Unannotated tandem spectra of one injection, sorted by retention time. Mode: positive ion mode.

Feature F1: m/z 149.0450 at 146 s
Mass, rel_int
73.0474, 53.4
75.0267, 36.3
91.0579, 100.0
93.0369, 57.5
121.0282, 44.3
149.0455, 71.0

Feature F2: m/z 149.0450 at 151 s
Mass, rel_int
73.0473, 49.0
75.0266, 39.3
91.0579, 100.0
93.0370, 60.0
115.9700, 19.7
121.0285, 46.8
149.0449, 61.6

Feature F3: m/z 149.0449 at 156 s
Mass, rel_int
73.0473, 41.6
75.0267, 22.4
82.0691, 13.4
91.0579, 100.0
93.0368, 51.0
115.9703, 28.5
116.0525, 13.2
121.0284, 41.4
146.1556, 13.8
149.0453, 87.7

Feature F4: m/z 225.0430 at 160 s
Mass, rel_int
53.0020, 5.1
72.0481, 5.0
202.1198, 5.3
225.0428, 100.0

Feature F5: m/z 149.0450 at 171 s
Mass, rel_int
73.0473, 27.0
75.0267, 21.7
91.0579, 100.0
93.0369, 44.0
93.0702, 9.2
115.9700, 14.3
121.0282, 33.1
149.0452, 50.3

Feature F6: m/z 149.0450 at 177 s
Mass, rel_int
63.8969, 11.6
73.0472, 37.4
75.0266, 17.6
91.0578, 100.0
93.0369, 52.1
121.0283, 35.6
149.0453, 63.7

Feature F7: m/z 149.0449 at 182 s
Mass, rel_int
73.0473, 37.5
75.0268, 15.9
91.0578, 100.0
93.0368, 35.2
115.9699, 16.0
121.0284, 35.7
149.0449, 63.2

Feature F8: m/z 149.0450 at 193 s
Mass, rel_int
72.0008, 12.2
73.0474, 56.7
75.0268, 51.1
91.0580, 100.0
91.8816, 12.1
93.0369, 45.1
121.0287, 53.0
149.0445, 84.6

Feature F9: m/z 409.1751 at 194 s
Mass, rel_int
58.7315, 6.7
73.7706, 6.8
97.6875, 6.5
197.2110, 6.4
206.3297, 6.9
219.3438, 21.9
220.3699, 9.0
220.3898, 11.8
220.4106, 8.9
409.1747, 100.0

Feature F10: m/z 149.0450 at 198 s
Mass, rel_int
58.9660, 10.6
65.0392, 21.4
73.0474, 46.2
75.0269, 30.3
75.9335, 11.6
91.0577, 100.0
93.0374, 29.5
121.0287, 26.8
149.0453, 55.1

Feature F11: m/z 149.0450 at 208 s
Mass, rel_int
73.0471, 44.6
75.0265, 31.2
91.0579, 100.0
93.0369, 43.7
121.0283, 34.9
121.0387, 15.0
125.9732, 12.3
149.0450, 43.2

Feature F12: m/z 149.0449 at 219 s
Mass, rel_int
73.0473, 70.1
75.0268, 35.6
91.0580, 100.0
91.0633, 15.1
93.0370, 64.4
93.0702, 18.6
107.0848, 16.8
121.0286, 39.9
121.0393, 17.9
149.0451, 57.5

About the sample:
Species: Synechococcus elongatus
Acquired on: Q Exactive HF
Genotype: cutA knockout
Material: cell extract
Extract: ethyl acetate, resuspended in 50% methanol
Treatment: no protein control
Title: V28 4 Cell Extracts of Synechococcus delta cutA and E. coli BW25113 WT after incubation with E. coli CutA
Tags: Pulldown, CutA
MassIVE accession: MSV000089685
